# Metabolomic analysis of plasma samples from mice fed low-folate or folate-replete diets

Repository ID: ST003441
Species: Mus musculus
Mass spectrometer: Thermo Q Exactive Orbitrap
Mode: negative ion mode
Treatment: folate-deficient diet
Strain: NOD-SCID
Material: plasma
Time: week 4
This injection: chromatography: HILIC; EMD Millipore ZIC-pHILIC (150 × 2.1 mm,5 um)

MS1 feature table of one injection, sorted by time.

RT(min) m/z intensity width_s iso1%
2.62 121.077 3.2e4 5 -
2.64 193.070 3.2e5 29 -
2.64 125.900 1.7e5 18 -
2.64 212.003 7.0e4 8 -
2.64 881.525 3.2e4 39 -
2.64 228.161 3.2e4 11 -
2.64 116.072 3.2e4 35 -
2.66 249.023 4.2e5 12 13
2.66 202.019 2.6e5 11 -
2.66 147.046 6.8e4 21 -
2.66 237.150 4.2e4 68 -
2.66 329.250 3.3e4 13 -
2.68 253.018 1.7e5 11 -
2.68 402.103 4.6e4 20 -
2.68 278.221 4.2e4 11 -
2.68 237.187 3.5e4 14 -
2.68 281.242 3.4e4 37 -
2.70 98.025 1.6e5 19 -
2.70 239.166 4.5e4 25 -
2.70 255.228 3.6e4 28 -
2.72 148.041 1.0e5 11 -
2.72 902.543 3.6e4 20 -
2.72 198.114 3.4e4 9 -
2.74 158.083 3.6e5 32 9
2.74 181.992 9.1e4 12 -
2.74 248.006 7.9e4 12 -
2.74 167.837 5.2e4 31 -
2.74 203.083 3.7e4 17 -
2.74 790.544 3.3e4 30 -
2.76 228.126 4.0e4 140 -
2.78 173.987 8.8e4 11 -
2.78 124.052 3.3e4 183 -
2.82 220.066 3.8e4 27 -
2.84 169.834 4.8e4 41 -
2.84 298.167 4.3e4 20 -
2.86 366.033 4.7e4 24 -
2.86 434.158 4.4e4 5 -
2.88 156.031 3.8e5 32 -
2.88 143.035 1.7e5 37 -
2.88 112.041 1.1e5 34 -
2.88 182.965 3.4e4 198 -
2.88 205.109 3.4e4 25 -
2.90 188.987 1.5e5 8 -
2.90 106.041 6.8e4 210 -
2.90 194.050 6.0e4 17 -
2.90 241.120 4.4e4 59 -
2.90 173.072 3.6e4 25 -
2.92 209.046 3.3e4 18 -
2.94 233.104 8.8e4 40 -
2.94 814.074 5.3e4 37 77
2.94 204.982 3.4e4 8 -
2.96 249.089 5.7e4 24 -
2.98 121.077 4.8e4 19 -
2.98 273.092 4.2e4 28 -
2.98 244.164 4.2e4 13 -
2.98 215.998 3.7e4 9 -
3.00 241.083 1.2e5 14 -
3.00 156.067 1.2e5 33 -
3.00 301.112 7.0e4 25 -
3.00 98.949 6.0e4 7 -
3.00 328.123 5.9e4 14 37
3.00 400.199 5.4e4 12 -
3.00 263.104 4.0e4 24 -
3.00 341.125 3.2e4 20 -
3.02 121.041 2.4e5 11 -
3.02 134.061 1.8e5 18 -
3.02 244.029 1.6e5 12 -
3.02 188.093 1.1e5 24 -
3.02 337.040 7.5e4 14 -
3.02 420.142 5.3e4 11 -
3.02 224.093 4.4e4 51 -
3.02 127.052 3.8e4 191 -
3.02 275.096 3.7e4 17 -
3.02 909.469 3.4e4 13 -
3.02 466.222 3.2e4 32 -
3.02 294.136 3.2e4 19 -
3.04 277.060 6.0e4 14 -
3.04 352.017 4.1e4 12 -
3.04 337.203 3.5e4 25 -
3.04 161.082 3.2e4 24 -
3.06 188.036 1.9e5 14 -
3.06 342.114 6.9e4 27 -
3.06 149.028 5.9e4 15 -
3.06 345.157 4.0e4 15 -
3.06 545.295 3.6e4 23 -
3.08 281.140 9.2e4 46 -
3.08 462.247 7.2e4 50 -
3.08 148.044 3.7e4 38 -
3.08 320.144 3.6e4 24 -
3.08 128.072 3.3e4 17 -
3.10 144.046 1.5e5 19 -
3.10 194.906 1.2e5 194 -
3.10 198.069 4.5e4 14 -
3.10 247.119 3.8e4 28 -
3.10 345.120 3.2e4 21 -
3.12 201.114 1.4e5 27 -
3.12 279.124 5.6e4 23 -
3.12 99.045 4.0e4 69 -
3.14 319.141 1.7e5 31 -
3.14 283.156 1.1e5 40 -
3.14 263.060 9.9e4 19 -
3.14 219.172 3.5e4 63 -
3.14 246.008 3.3e4 7 -
3.16 138.020 1.5e5 23 -
3.16 619.053 5.0e4 19 -
3.18 245.094 4.0e5 19 15
3.18 130.067 8.0e4 13 -
3.18 254.148 3.6e4 40 -
3.20 203.998 2.6e5 11 -
3.20 169.051 4.8e4 19 -
3.20 94.983 4.2e4 18 -
3.20 265.120 4.0e4 26 -
3.22 151.052 2.4e5 13 -
3.22 146.062 3.2e4 7 -
3.24 259.046 1.3e5 13 -
3.24 187.117 4.3e4 26 -
3.26 632.330 4.3e5 71 31
3.26 253.145 2.2e5 40 -
3.26 188.072 7.4e4 17 -
3.26 260.151 6.1e4 30 -
3.26 218.046 5.4e4 13 -
3.26 156.046 4.2e4 17 -
3.28 105.936 2.5e5 124 -
3.28 227.104 4.6e4 38 -
3.28 292.768 3.2e4 19 -
3.30 114.937 4.0e5 79 -
3.30 107.934 1.4e5 122 -
3.30 113.036 7.5e4 18 -
3.30 186.078 5.5e4 27 -
3.30 203.869 5.3e4 38 -
3.30 130.932 4.9e4 63 -
3.30 205.868 4.6e4 27 -
3.30 229.039 3.8e4 15 -
3.30 296.764 3.5e4 27 -
3.32 186.114 3.7e5 27 -
3.32 131.035 7.3e4 21 -
3.34 144.067 2.5e5 23 -
3.34 99.009 1.6e5 19 -
3.34 367.162 7.0e4 36 -
3.34 94.069 5.2e4 11 -
3.34 308.100 4.0e4 26 -
3.34 285.800 3.4e4 15 -
3.36 204.982 6.5e4 11 -
3.36 188.057 4.6e4 26 -
3.36 195.034 3.4e4 26 -
3.40 189.077 7.6e4 31 -
3.40 188.003 3.3e4 7 -
3.42 126.056 4.3e4 131 -
3.42 277.120 4.1e4 37 -
3.42 94.983 4.1e4 20 -
3.44 376.017 1.1e5 12 16
3.44 233.013 4.3e4 11 -
3.45 174.056 8.7e4 14 -
3.47 96.960 5.1e4 12 -
3.49 104.072 4.0e4 13 -
3.51 158.119 1.3e5 20 -
3.51 401.158 8.8e4 37 -
3.51 145.051 7.0e4 42 -
3.51 125.025 6.7e4 19 -
3.51 321.157 6.1e4 38 -
3.51 619.053 4.4e4 19 -
3.51 202.109 3.9e4 44 -
3.53 343.163 1.1e5 33 -
3.53 251.104 5.5e4 42 -
3.53 326.108 3.5e4 46 -
3.57 231.078 1.0e5 18 -
3.57 139.077 8.8e4 13 -
3.57 261.088 5.1e4 24 -
3.59 237.092 5.4e4 37 -
3.59 284.090 4.8e4 18 -
3.59 210.089 3.6e4 27 -
3.61 186.057 5.1e4 13 -
3.61 168.031 4.0e4 29 -
3.61 902.544 3.4e4 58 -
3.63 227.068 8.1e4 16 -
3.63 159.067 4.8e4 139 -
3.63 387.070 3.8e4 26 -
3.63 227.166 3.6e4 52 -
3.63 282.984 3.5e4 13 -
3.65 180.034 2.1e5 17 -
3.65 193.062 1.4e5 17 -
3.65 255.089 8.9e4 23 -
3.65 263.045 4.7e4 14 -
3.67 902.460 5.0e4 62 -
3.67 161.082 3.6e4 29 -
3.67 466.222 3.2e4 30 -
3.71 283.083 9.4e4 24 -
3.71 275.097 6.8e4 36 -
3.71 142.051 6.3e4 26 -
3.71 264.001 6.1e4 14 -
3.71 243.135 4.6e4 35 -
3.73 85.030 2.1e5 22 -
3.73 137.036 9.4e4 20 -
3.73 173.046 9.0e4 29 -
3.73 203.998 6.7e4 12 -
3.75 173.082 3.2e4 54 -
3.77 227.998 2.1e5 12 -
3.77 147.067 2.0e5 25 -
3.77 203.003 6.9e4 12 -
3.79 113.025 4.7e4 188 -
3.81 335.136 2.7e5 35 18
3.81 177.023 1.1e5 17 -
3.81 233.013 4.7e4 14 -
3.83 225.150 5.5e4 56 -
3.83 183.013 3.8e4 16 -
3.85 229.120 1.1e5 33 -
3.85 220.066 8.3e4 27 -
3.85 98.398 4.1e4 8 -
3.87 261.044 2.7e5 21 -
3.87 429.081 7.9e4 30 -
3.87 400.210 6.0e4 66 -
3.91 200.003 1.1e5 12 -
3.91 257.140 4.1e4 54 -
3.93 202.019 5.3e4 13 -
3.93 164.036 4.1e4 17 -
3.95 79.957 1.7e5 7 -
3.95 262.048 3.4e4 20 -
3.97 238.022 1.1e5 33 -
3.97 282.995 4.3e4 12 -
3.97 243.124 4.3e4 45 -
3.97 167.047 3.2e4 23 -
4.01 158.062 6.9e4 17 -
4.01 251.079 6.1e4 15 -
4.01 328.087 4.0e4 23 -
4.01 133.030 3.2e4 14 -
4.03 135.971 3.7e4 190 -
4.05 103.040 2.4e5 5 -
4.05 233.985 1.0e5 13 -
4.05 423.091 7.2e4 14 -
4.05 226.049 5.2e4 14 -
4.05 378.033 4.6e4 19 -
4.05 371.067 4.1e4 79 -
4.05 136.041 4.0e4 17 -
4.05 463.946 3.5e4 12 -
4.07 79.957 2.2e5 13 -
4.07 220.937 6.5e4 134 -
4.07 252.088 4.9e4 29 -
4.07 132.057 4.3e4 110 -
4.07 221.183 3.5e4 100 -
4.09 132.045 7.8e4 14 -
4.11 213.002 1.0e5 13 -
4.11 172.098 3.6e4 37 -
4.11 200.174 3.3e4 145 -
4.11 229.145 3.3e4 70 -
4.13 136.992 6.9e4 29 -
4.13 94.069 4.2e4 23 -
4.13 201.018 3.5e4 11 -
4.15 107.050 1.8e5 19 12
4.15 353.001 8.9e4 17 -
4.15 155.072 6.3e4 17 -
4.15 272.884 3.8e4 128 -
4.15 385.969 3.7e4 8 -
4.15 77.970 3.2e4 119 -
4.17 148.906 9.6e4 4 -
4.17 195.114 4.9e4 28 -
4.17 169.834 3.6e4 69 -
4.19 146.909 4.1e5 4 -
4.19 165.056 1.1e5 18 -
4.23 131.072 3.1e5 27 -
4.23 396.044 4.6e4 14 -
4.23 98.398 3.8e4 8 -
4.23 164.986 3.8e4 21 -
4.23 335.903 3.5e4 103 -
4.23 337.899 3.2e4 73 -
4.25 259.130 7.6e4 34 -
4.25 271.131 4.3e4 39 -
4.25 208.029 3.9e4 18 -
4.25 180.067 3.5e4 33 -
4.27 188.093 2.5e5 32 10
4.27 276.932 8.3e4 152 -
4.27 325.185 4.2e4 147 -
4.29 180.879 8.9e4 12 -
4.29 317.125 6.9e4 29 -
4.31 178.881 2.1e5 12 -
4.31 225.089 4.5e4 34 -
4.31 98.398 4.4e4 7 -
4.33 453.200 1.0e5 32 -
4.33 111.009 4.1e4 44 -
4.35 103.042 5.1e4 11 -
4.35 284.992 3.7e4 17 -
4.35 130.999 3.2e4 13 -
4.37 200.003 1.0e5 13 -
4.39 112.041 2.5e5 21 -
4.39 298.914 7.2e4 148 -
4.39 163.041 3.6e4 13 -
4.41 137.036 1.2e5 20 -
4.41 120.057 3.7e4 133 -
4.43 387.142 7.9e4 30 -
4.43 197.958 5.1e4 149 -
4.43 98.398 4.4e4 13 -
4.43 167.054 3.5e4 125 -
4.45 158.083 7.1e4 30 -
4.45 342.168 3.4e4 63 -
4.47 87.011 9.9e4 11 -
4.47 320.897 3.9e4 71 -
4.49 273.081 7.4e4 26 -
4.49 151.007 5.0e4 23 -
4.49 181.018 3.4e4 19 -
4.51 197.155 1.0e5 45 -
4.51 358.882 3.8e4 86 -
4.53 215.104 2.3e5 29 12
4.53 227.129 9.4e4 65 -
4.53 380.907 3.5e4 111 -
4.53 164.117 3.2e4 87 -
4.55 185.013 5.9e4 15 -
4.55 86.025 5.9e4 35 -
4.61 293.117 1.1e5 35 -
4.61 757.564 3.4e4 40 -
4.63 348.043 1.7e5 21 -
4.63 400.056 9.3e4 27 27
4.63 195.034 7.2e4 19 -
4.65 89.025 4.2e5 301 -
4.65 174.078 3.2e5 25 10
4.65 202.073 1.3e5 17 -
4.65 256.156 1.3e5 14 -
4.65 219.088 4.3e4 29 -
4.65 377.143 3.1e4 45 -
4.67 110.976 1.8e5 11 -
4.67 286.142 3.9e4 21 -
4.67 371.145 3.2e4 8 -
4.69 164.058 4.8e4 19 -
4.69 322.078 4.6e4 30 -
4.71 115.071 4.1e5 15 -
4.71 221.031 4.4e4 24 -
4.72 73.030 1.5e5 29 -
4.72 145.051 8.2e4 26 -
4.72 99.009 5.5e4 31 -
4.72 110.036 5.1e4 24 -
4.72 526.882 3.3e4 36 -
4.72 144.031 3.3e4 26 -
4.74 117.020 1.2e5 76 -
4.78 188.057 4.2e4 26 -
4.80 129.020 9.0e4 43 -
4.80 114.020 5.8e4 26 -
4.80 392.070 4.4e4 31 -
4.80 221.007 3.3e4 55 -
4.82 114.936 3.3e5 24 -
4.84 223.077 6.5e4 55 -
4.84 98.398 4.1e4 19 -
4.86 147.067 1.7e5 31 -
4.86 180.016 4.6e4 18 -
4.88 164.003 4.4e4 19 -
4.90 91.789 3.2e4 52 -
4.94 357.252 6.2e4 25 -
4.94 94.982 5.3e4 7 -
4.96 293.079 3.9e4 27 -
4.96 219.172 3.3e4 93 -
4.98 526.548 4.3e4 25 -
4.98 383.078 4.1e4 20 -
4.98 454.151 4.0e4 14 -
4.98 102.056 3.6e4 46 -
5.00 114.936 3.6e5 7 -
5.00 327.025 9.6e4 9 -
5.00 265.045 8.1e4 19 -
5.00 174.091 4.8e4 9 -
5.00 709.378 4.5e4 15 -
5.02 418.169 3.1e5 14 11
5.02 279.040 3.0e5 17 15
5.02 351.134 1.3e5 22 25
5.02 425.014 1.2e5 17 -
5.02 248.974 1.1e5 209 -
5.02 204.065 6.6e4 24 -
5.02 495.119 6.2e4 15 -
5.02 174.093 5.3e4 17 -
5.02 329.020 3.9e4 15 -
5.02 176.104 3.6e4 13 -
5.02 166.011 3.6e4 13 -
5.02 242.177 3.3e4 46 -
5.04 139.007 3.9e5 184 -
5.04 410.089 1.7e5 13 -
5.04 306.059 1.6e5 18 -
5.04 82.954 1.3e5 12 -
5.04 88.041 5.5e4 31 -
5.04 84.951 5.2e4 12 -
5.04 221.082 4.1e4 190 -
5.04 424.018 3.8e4 12 -
5.04 258.063 3.5e4 15 -
5.04 502.992 3.5e4 14 -
5.04 120.997 3.2e4 52 -
5.06 338.038 3.3e5 31 13
5.06 156.076 2.9e5 18 -
5.06 165.069 5.3e4 17 -
5.06 433.107 4.9e4 13 -
5.06 214.092 4.4e4 21 -
5.06 144.067 4.3e4 34 -
5.06 189.005 4.1e4 36 -
5.06 281.151 3.9e4 195 -
5.08 130.051 1.5e5 43 -
5.08 148.049 6.9e4 18 -
5.08 363.003 4.8e4 17 -
5.08 375.161 4.7e4 30 -
5.08 167.018 4.5e4 14 -
5.08 98.398 4.4e4 21 -
5.08 173.102 3.4e4 17 -
5.08 169.062 3.3e4 38 -
5.10 425.121 2.4e5 14 23
5.10 164.081 6.8e4 8 -
5.10 267.060 6.1e4 17 -
5.10 94.982 5.8e4 17 -
5.10 119.050 5.5e4 15 -
